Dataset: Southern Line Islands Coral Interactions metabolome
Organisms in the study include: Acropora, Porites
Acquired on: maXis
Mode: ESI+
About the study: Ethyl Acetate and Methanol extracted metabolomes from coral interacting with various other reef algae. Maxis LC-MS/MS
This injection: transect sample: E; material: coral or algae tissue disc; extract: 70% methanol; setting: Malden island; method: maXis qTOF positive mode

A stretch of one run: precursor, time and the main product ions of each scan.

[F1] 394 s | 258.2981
    256.225 (rel. int. 793)
    236.953 (rel. int. 327)
    229.956 (rel. int. 272)
    185.135 (rel. int. 321)
    184.126 (rel. int. 279)
    172.124 (rel. int. 430)
    171.116 (rel. int. 999)
    167.904 (rel. int. 321)
    143.039 (rel. int. 327)
    105.075 (rel. int. 266)

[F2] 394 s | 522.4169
    522.420 (rel. int. 498)
    520.324 (rel. int. 131)
    504.413 (rel. int. 143)
    370.032 (rel. int. 129)
    293.159 (rel. int. 180)
    290.941 (rel. int. 248)
    265.156 (rel. int. 129)
    236.167 (rel. int. 999)
    184.086 (rel. int. 297)
    135.138 (rel. int. 126)

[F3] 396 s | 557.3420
    531.100 (rel. int. 219)
    336.262 (rel. int. 223)
    331.311 (rel. int. 329)
    314.295 (rel. int. 294)
    313.298 (rel. int. 999)
    261.992 (rel. int. 215)
    239.254 (rel. int. 705)
    191.019 (rel. int. 250)
    135.884 (rel. int. 223)
    99.049 (rel. int. 215)

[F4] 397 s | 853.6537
    853.647 (rel. int. 999)
    770.295 (rel. int. 370)
    677.212 (rel. int. 370)
    659.174 (rel. int. 465)
    563.360 (rel. int. 336)
    552.832 (rel. int. 396)
    521.334 (rel. int. 422)
    502.372 (rel. int. 336)
    429.289 (rel. int. 336)
    341.101 (rel. int. 336)

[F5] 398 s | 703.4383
    670.310 (rel. int. 854)
    553.599 (rel. int. 817)
    510.272 (rel. int. 999)
    434.331 (rel. int. 817)
    423.215 (rel. int. 799)
    393.334 (rel. int. 763)
    363.207 (rel. int. 945)
    334.123 (rel. int. 981)
    305.184 (rel. int. 854)
    149.106 (rel. int. 926)

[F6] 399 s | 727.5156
    727.511 (rel. int. 999)
    601.320 (rel. int. 194)
    555.137 (rel. int. 151)
    509.526 (rel. int. 154)
    442.244 (rel. int. 132)
    419.216 (rel. int. 206)
    417.307 (rel. int. 135)
    211.113 (rel. int. 129)
    151.049 (rel. int. 169)
    131.097 (rel. int. 172)

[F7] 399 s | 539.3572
    539.358 (rel. int. 999)
    537.379 (rel. int. 315)
    502.336 (rel. int. 297)
    290.106 (rel. int. 285)
    277.181 (rel. int. 339)
    245.239 (rel. int. 279)
    209.022 (rel. int. 291)
    203.195 (rel. int. 291)
    168.119 (rel. int. 279)
    107.100 (rel. int. 285)

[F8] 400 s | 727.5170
    727.513 (rel. int. 999)
    693.281 (rel. int. 282)
    594.647 (rel. int. 230)
    527.263 (rel. int. 230)
    294.978 (rel. int. 266)
    283.205 (rel. int. 266)
    249.170 (rel. int. 236)
    211.110 (rel. int. 241)
    153.037 (rel. int. 230)
    97.073 (rel. int. 230)

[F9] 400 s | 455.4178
    416.303 (rel. int. 249)
    385.877 (rel. int. 249)
    350.934 (rel. int. 218)
    346.897 (rel. int. 226)
    286.238 (rel. int. 213)
    159.133 (rel. int. 209)
    141.075 (rel. int. 226)
    133.105 (rel. int. 213)
    116.078 (rel. int. 400)
    115.094 (rel. int. 999)

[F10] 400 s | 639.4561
    639.455 (rel. int. 999)
    637.704 (rel. int. 212)
    601.314 (rel. int. 238)
    597.299 (rel. int. 249)
    596.299 (rel. int. 379)
    595.295 (rel. int. 513)
    431.746 (rel. int. 238)
    424.974 (rel. int. 193)
    420.125 (rel. int. 197)
    282.897 (rel. int. 193)

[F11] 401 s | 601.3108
    601.308 (rel. int. 999)
    567.378 (rel. int. 123)
    532.220 (rel. int. 111)
    507.372 (rel. int. 116)
    379.302 (rel. int. 215)
    339.287 (rel. int. 143)
    217.049 (rel. int. 123)
    157.117 (rel. int. 111)
    140.159 (rel. int. 109)
    104.102 (rel. int. 138)

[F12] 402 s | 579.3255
    395.306 (rel. int. 123)
    355.301 (rel. int. 84)
    354.293 (rel. int. 255)
    353.293 (rel. int. 999)
    342.072 (rel. int. 95)
    341.077 (rel. int. 190)
    335.284 (rel. int. 114)
    231.011 (rel. int. 187)
    213.002 (rel. int. 102)
    169.059 (rel. int. 97)
